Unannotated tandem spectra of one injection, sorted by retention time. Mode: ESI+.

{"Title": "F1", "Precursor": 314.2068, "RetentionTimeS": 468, "mz": [107.9702, 147.0297, 159.0731, 170.0901, 175.0634, 185.0791, 188.0695, 200.8545, 298.2223, 312.1987], "intensity": [22, 24, 24, 26, 100, 29, 38, 25, 22, 42]}

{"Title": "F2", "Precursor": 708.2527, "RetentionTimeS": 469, "mz": [315.0536, 383.0863, 417.1206, 651.2026, 653.2128, 667.2367, 668.2377, 669.2327, 670.2288, 671.2162], "intensity": [8, 11, 7, 18, 7, 100, 31, 33, 10, 7]}

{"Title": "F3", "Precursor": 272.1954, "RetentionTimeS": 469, "mz": [159.0634, 160.0704, 168.0728, 172.0744, 175.0569, 184.0766, 185.0806, 186.0852, 270.1856, 272.1967], "intensity": [30, 7, 8, 24, 10, 31, 26, 15, 35, 100]}

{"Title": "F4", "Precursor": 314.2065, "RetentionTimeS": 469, "mz": [146.0687, 159.0760, 175.0590, 186.0565, 188.0733, 190.0365, 213.0665, 268.2613, 312.2054, 312.3470], "intensity": [51, 39, 68, 100, 44, 38, 34, 34, 38, 76]}

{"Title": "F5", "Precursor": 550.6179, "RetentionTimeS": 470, "mz": [85.0984, 228.0977, 286.1756, 287.1794, 288.2015, 298.3537, 313.1818, 547.3682, 548.8457, 550.6210], "intensity": [10, 9, 43, 6, 6, 23, 15, 12, 8, 100]}

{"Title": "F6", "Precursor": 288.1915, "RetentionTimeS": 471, "mz": [146.0609, 147.0654, 159.0649, 174.0537, 175.0610, 176.0670, 186.0551, 188.0677, 200.0721, 286.1801], "intensity": [17, 26, 15, 11, 100, 20, 56, 31, 12, 71]}

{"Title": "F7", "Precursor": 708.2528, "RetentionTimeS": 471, "mz": [317.0383, 333.0432, 399.1073, 612.2054, 651.2074, 652.2086, 667.2389, 668.2432, 669.2366, 671.2063], "intensity": [9, 10, 9, 9, 11, 12, 100, 20, 32, 9]}

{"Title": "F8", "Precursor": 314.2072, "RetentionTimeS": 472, "mz": [76.0031, 132.0432, 146.0644, 159.0659, 172.0735, 175.0603, 216.1009, 268.2183, 312.2221, 314.2072], "intensity": [7, 7, 8, 15, 8, 17, 7, 8, 7, 100]}

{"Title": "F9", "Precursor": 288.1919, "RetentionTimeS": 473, "mz": [159.0599, 162.0562, 175.0624, 176.0626, 186.0562, 188.0691, 189.0792, 198.0896, 286.1790, 288.1930], "intensity": [12, 9, 56, 17, 30, 21, 12, 11, 69, 100]}

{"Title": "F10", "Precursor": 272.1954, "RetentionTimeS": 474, "mz": [159.0660, 160.0718, 167.0850, 172.0771, 175.0619, 184.0735, 185.0867, 186.0808, 200.1043, 270.1858], "intensity": [75, 11, 9, 21, 25, 77, 49, 14, 9, 100]}

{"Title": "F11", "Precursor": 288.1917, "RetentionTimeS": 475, "mz": [146.0573, 159.0693, 174.0559, 175.0618, 186.0565, 187.0602, 188.0673, 200.0736, 286.1786, 288.1932], "intensity": [16, 5, 7, 30, 24, 5, 16, 5, 49, 100]}

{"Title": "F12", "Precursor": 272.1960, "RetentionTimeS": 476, "mz": [146.0646, 147.0601, 159.0665, 168.0759, 172.0759, 175.0621, 184.0749, 185.0854, 186.0894, 270.1823], "intensity": [19, 18, 100, 54, 40, 37, 93, 48, 34, 89]}

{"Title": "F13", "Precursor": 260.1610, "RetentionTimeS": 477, "mz": [146.0597, 147.0674, 148.0751, 159.0679, 162.0540, 175.0639, 176.0689, 186.0548, 188.0674, 258.1515], "intensity": [9, 19, 7, 9, 7, 100, 18, 23, 18, 21]}

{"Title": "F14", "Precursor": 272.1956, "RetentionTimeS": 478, "mz": [159.0688, 160.0592, 170.0570, 172.0766, 184.0764, 185.0853, 186.0789, 198.0882, 226.1680, 270.1804], "intensity": [100, 11, 19, 59, 29, 27, 20, 12, 11, 64]}

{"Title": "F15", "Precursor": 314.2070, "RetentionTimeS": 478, "mz": [175.0618, 176.0650, 184.0660, 185.0792, 188.0736, 212.1065, 214.0923, 228.0942, 312.3624, 314.2102], "intensity": [20, 15, 8, 10, 12, 10, 14, 8, 8, 100]}

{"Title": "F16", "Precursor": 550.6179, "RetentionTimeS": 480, "mz": [278.0916, 298.3473, 299.3489, 300.3517, 314.2040, 344.1409, 379.1705, 393.8740, 547.4031], "intensity": [17, 100, 32, 9, 27, 13, 17, 17, 15]}

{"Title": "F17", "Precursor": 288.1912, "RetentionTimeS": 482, "mz": [147.0678, 159.0685, 175.0615, 176.0688, 186.0564, 187.0601, 188.0681, 200.0731, 202.0850, 286.1834], "intensity": [21, 22, 93, 17, 54, 19, 38, 12, 15, 100]}

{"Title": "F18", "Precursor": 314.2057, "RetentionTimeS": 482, "mz": [144.9811, 146.0576, 159.0688, 162.0491, 171.0643, 172.0745, 174.0789, 175.0622, 242.1324, 268.2627], "intensity": [25, 46, 26, 24, 23, 24, 35, 100, 25, 48]}

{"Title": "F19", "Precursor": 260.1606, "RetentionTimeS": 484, "mz": [144.0849, 146.0552, 147.0695, 159.0674, 175.0625, 176.0649, 186.0649, 188.0792, 189.0709, 258.1834], "intensity": [7, 12, 18, 19, 100, 7, 16, 23, 12, 10]}

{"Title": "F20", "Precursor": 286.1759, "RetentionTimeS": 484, "mz": [159.0663, 175.0637, 176.0636, 186.0557, 187.0592, 188.0677, 189.0771, 200.0695, 202.0831, 240.2325], "intensity": [22, 96, 12, 100, 20, 22, 9, 10, 12, 9]}

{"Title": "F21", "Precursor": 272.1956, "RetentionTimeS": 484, "mz": [156.0847, 159.0670, 160.0700, 172.0741, 175.0607, 184.0747, 185.0861, 186.0878, 244.1707, 270.1881], "intensity": [15, 81, 30, 31, 32, 73, 51, 30, 12, 100]}

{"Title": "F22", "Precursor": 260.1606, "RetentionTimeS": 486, "mz": [146.0531, 147.0679, 158.0656, 159.0674, 175.0635, 176.0652, 186.0580, 188.0733, 258.1496, 260.1646], "intensity": [6, 8, 7, 7, 39, 6, 6, 7, 5, 100]}

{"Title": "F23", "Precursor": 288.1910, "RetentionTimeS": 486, "mz": [118.0644, 143.0611, 158.0576, 172.0746, 175.0626, 176.0738, 186.0582, 188.0723, 202.0848, 286.1823], "intensity": [8, 9, 9, 10, 80, 14, 75, 25, 13, 100]}

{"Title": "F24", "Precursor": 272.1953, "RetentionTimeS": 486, "mz": [118.0680, 159.0655, 172.0749, 173.0794, 174.0729, 184.0738, 185.0802, 186.0912, 188.0744, 270.1867], "intensity": [13, 37, 78, 28, 17, 52, 40, 22, 14, 100]}

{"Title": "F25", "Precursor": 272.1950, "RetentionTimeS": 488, "mz": [159.0665, 160.0669, 172.0772, 175.0637, 184.0741, 185.0789, 186.0861, 200.0690, 254.1906, 270.1827], "intensity": [67, 34, 25, 27, 69, 25, 34, 16, 17, 100]}

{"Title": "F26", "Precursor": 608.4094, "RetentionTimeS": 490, "mz": [158.9635, 197.9732, 270.0390, 275.1959, 312.3106, 318.1047, 353.3641, 606.4315, 606.5414, 608.4167], "intensity": [8, 6, 8, 6, 7, 7, 9, 8, 9, 100]}

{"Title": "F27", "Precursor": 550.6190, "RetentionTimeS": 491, "mz": [177.0930, 177.1609, 286.1733, 298.3446, 313.0883, 315.1896, 487.8508, 509.3700, 547.3665, 550.6216], "intensity": [6, 9, 12, 16, 6, 8, 5, 9, 9, 100]}

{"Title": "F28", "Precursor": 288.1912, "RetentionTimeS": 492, "mz": [147.0658, 159.0665, 174.0566, 175.0605, 186.0543, 188.0668, 189.0793, 198.0863, 286.1753, 288.1951], "intensity": [8, 11, 5, 37, 43, 15, 7, 7, 52, 100]}

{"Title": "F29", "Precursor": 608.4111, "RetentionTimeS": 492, "mz": [190.9332, 236.9414, 255.2266, 271.2231, 272.1897, 283.2363, 285.0199, 286.1725, 606.3146, 608.4127], "intensity": [3, 5, 4, 5, 3, 4, 3, 5, 4, 100]}

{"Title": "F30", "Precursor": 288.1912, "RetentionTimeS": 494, "mz": [147.0695, 159.0679, 175.0600, 176.0612, 186.0549, 188.0712, 189.0704, 214.0904, 286.1787, 288.1937], "intensity": [12, 24, 34, 7, 34, 12, 6, 8, 69, 100]}

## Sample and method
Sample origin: Pseudomonas aeruginosa
Instrument: microTOF LC
Preparation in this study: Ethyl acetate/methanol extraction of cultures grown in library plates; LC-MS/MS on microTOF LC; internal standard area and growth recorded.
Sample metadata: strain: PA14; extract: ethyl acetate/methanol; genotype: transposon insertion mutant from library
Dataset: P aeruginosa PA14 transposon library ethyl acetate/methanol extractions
